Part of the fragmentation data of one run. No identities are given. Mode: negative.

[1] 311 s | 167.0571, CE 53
51.624[47]
91.975[100]
109.459[68]
122.384[59]

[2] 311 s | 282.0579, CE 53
57.712[73]
70.293[84]
74.260[75]
89.846[93]
107.768[82]
110.732[79]
119.375[91]
119.951[86]
140.651[76]
233.966[100]

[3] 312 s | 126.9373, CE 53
60.255[86]
82.947[100]
87.082[85]
99.772[99]

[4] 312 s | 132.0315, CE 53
70.030[100]
90.055[48]
91.976[60]
98.985[52]
102.021[52]
125.869[53]

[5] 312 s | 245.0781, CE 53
50.614[52]
51.833[49]
58.030[100]
69.818[62]
101.489[78]
124.496[65]
138.571[66]
159.010[66]
206.742[64]

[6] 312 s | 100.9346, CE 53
50.271[90]
51.260[94]
66.575[100]

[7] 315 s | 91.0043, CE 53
66.453[100]

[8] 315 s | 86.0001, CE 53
54.202[17]
58.339[21]
67.603[22]
72.570[21]
77.635[22]
86.000[100]

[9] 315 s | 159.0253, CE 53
58.237[90]
60.809[84]
61.386[77]
64.404[79]
72.519[87]
75.495[87]
82.047[94]
87.382[86]
91.973[100]
116.706[89]

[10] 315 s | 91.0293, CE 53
72.589[42]
91.029[100]

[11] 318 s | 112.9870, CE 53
67.019[40]
68.996[100]
89.044[35]
91.973[48]

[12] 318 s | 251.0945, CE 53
91.976[31]
113.921[29]
129.038[64]
135.006[27]
136.093[28]
147.049[65]
251.095[100]

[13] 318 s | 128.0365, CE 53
50.389[31]
50.401[36]
50.617[29]
51.501[28]
52.578[27]
59.581[28]
59.640[28]
61.619[33]
71.573[26]
128.037[100]

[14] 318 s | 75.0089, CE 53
74.696[28]
75.009[100]

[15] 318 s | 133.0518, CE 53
65.132[60]
67.405[63]
69.111[81]
70.301[61]
90.715[82]
95.566[78]
120.341[73]
126.294[94]
133.052[100]

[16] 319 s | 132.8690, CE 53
71.014[36]
72.993[30]
90.000[22]
129.888[25]
132.869[100]

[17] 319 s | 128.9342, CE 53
54.531[95]
55.443[93]
55.647[80]
91.073[100]

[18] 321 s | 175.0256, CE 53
60.299[10]
69.035[19]
69.168[10]
69.574[9]
83.747[11]
87.009[100]
91.975[17]
103.828[9]

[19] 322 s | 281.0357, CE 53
84.053[84]
91.977[100]
101.988[72]
138.825[68]
229.120[79]

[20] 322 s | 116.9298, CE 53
60.612[19]
73.030[30]
99.927[98]
116.930[100]

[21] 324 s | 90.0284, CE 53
65.891[4]
67.569[5]
78.925[5]
90.028[100]

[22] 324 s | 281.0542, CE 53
55.013[45]
75.878[50]
79.958[54]
91.976[64]
110.026[68]
145.904[53]
169.901[58]
243.063[100]

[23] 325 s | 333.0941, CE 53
53.905[17]
80.913[20]
82.053[17]
89.025[100]
91.973[33]

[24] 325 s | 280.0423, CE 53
77.032[39]
91.974[100]
131.077[46]
183.812[42]
208.011[46]
212.935[58]
244.065[46]

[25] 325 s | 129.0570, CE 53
58.588[97]
72.726[92]
85.887[100]
126.415[100]

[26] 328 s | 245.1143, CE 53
58.030[100]
69.912[35]
91.973[63]
109.891[37]
245.114[38]

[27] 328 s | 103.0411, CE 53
57.034[100]
59.014[78]
91.978[27]
103.041[67]

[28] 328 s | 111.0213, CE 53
54.108[17]
55.642[22]
55.645[18]
78.866[22]
91.977[31]
96.682[21]
99.254[24]
100.815[22]
111.021[100]

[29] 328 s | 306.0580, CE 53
52.072[18]
61.988[100]
66.987[18]
91.974[49]
216.817[22]
240.246[21]

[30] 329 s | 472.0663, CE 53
78.830[73]
88.434[76]
104.852[90]
176.907[84]
417.529[100]

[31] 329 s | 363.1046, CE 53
55.627[40]
91.974[100]
105.747[51]
220.677[49]
264.513[61]
335.298[54]

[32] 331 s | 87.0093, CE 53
50.110[24]
51.010[26]
54.786[27]
68.184[27]
70.906[28]
87.009[100]

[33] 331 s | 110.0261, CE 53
66.035[26]
82.030[64]
91.972[29]
110.026[100]

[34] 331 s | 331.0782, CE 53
54.153[29]
64.147[34]
66.541[40]
77.481[37]
87.009[100]
208.290[42]
211.628[40]
247.735[43]

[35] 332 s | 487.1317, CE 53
79.072[92]
102.855[69]
103.995[86]
110.026[88]
156.955[74]
212.963[70]
356.315[83]
427.767[100]
462.757[77]

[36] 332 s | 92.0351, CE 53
60.805[26]
92.035[100]

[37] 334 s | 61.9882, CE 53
61.988[100]

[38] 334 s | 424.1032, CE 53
74.042[13]
74.048[14]
79.958[96]
85.083[14]
91.975[46]
180.035[100]
382.050[17]

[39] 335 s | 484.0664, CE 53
76.011[26]
97.111[27]
101.940[29]
159.033[62]
160.042[100]
213.196[36]

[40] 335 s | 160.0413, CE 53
91.977[4]
131.039[8]
132.047[4]
160.042[100]

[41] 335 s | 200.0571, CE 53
50.060[44]
82.030[100]
91.973[63]
91.978[56]
110.026[94]
122.066[54]

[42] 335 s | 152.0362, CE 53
50.060[76]
56.935[76]
91.026[98]
109.878[100]
110.049[92]
129.835[91]

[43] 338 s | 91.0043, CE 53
80.224[100]
88.903[77]

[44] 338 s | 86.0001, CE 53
50.718[18]
56.273[17]
86.000[100]

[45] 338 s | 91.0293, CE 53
75.716[25]
85.387[27]
91.029[100]

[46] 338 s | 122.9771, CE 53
66.895[7]
79.958[100]
94.982[16]
122.977[26]

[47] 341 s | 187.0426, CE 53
53.017[12]
58.030[19]
90.085[15]
115.022[100]
187.043[61]

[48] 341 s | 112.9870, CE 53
53.436[18]
56.969[24]
64.214[18]
68.996[100]
84.774[23]
92.492[21]
107.095[27]

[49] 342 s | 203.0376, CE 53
62.644[20]
77.242[20]
90.698[21]
91.977[22]
104.620[20]
109.792[25]
115.022[100]
189.609[23]
196.549[29]
203.038[89]

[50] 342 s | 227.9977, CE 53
60.026[9]
75.983[9]
79.958[21]
90.099[9]
120.047[20]
148.042[100]
227.998[50]

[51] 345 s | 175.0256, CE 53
53.801[19]
54.699[19]
56.428[22]
87.009[100]
91.974[39]
122.829[23]

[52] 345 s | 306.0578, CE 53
52.315[15]
55.981[15]
59.844[18]
61.988[100]
80.314[16]
81.311[18]
129.450[19]
161.536[18]

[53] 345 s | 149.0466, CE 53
54.382[36]
61.769[40]
89.025[79]
149.048[100]

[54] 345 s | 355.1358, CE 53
61.988[99]
91.976[100]
174.052[54]
344.093[58]

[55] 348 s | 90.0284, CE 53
55.153[5]
55.374[4]
61.807[5]
62.617[5]
64.164[5]
84.490[5]
90.028[100]

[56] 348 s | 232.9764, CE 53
70.000[4]
96.961[5]
108.023[28]
109.031[100]
153.021[43]
232.976[14]

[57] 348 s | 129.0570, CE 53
57.840[62]
58.673[40]
60.942[40]
61.187[50]
70.622[43]
91.976[100]

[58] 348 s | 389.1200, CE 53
61.988[100]
97.119[19]
129.154[18]
297.180[21]

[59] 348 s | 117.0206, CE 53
71.086[26]
73.030[87]
91.974[44]
99.927[100]

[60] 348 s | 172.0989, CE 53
91.974[100]
110.099[76]
115.078[57]
130.944[36]

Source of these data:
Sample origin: Rattus norvegicus
Acquired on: Thermo Q Exactive Orbitrap
Sample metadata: health: control (group housed); time: 3 weeks treatment; treatment: fluoxetine; dose: 15 mg/kg/day; material: serum; group: Control
Project: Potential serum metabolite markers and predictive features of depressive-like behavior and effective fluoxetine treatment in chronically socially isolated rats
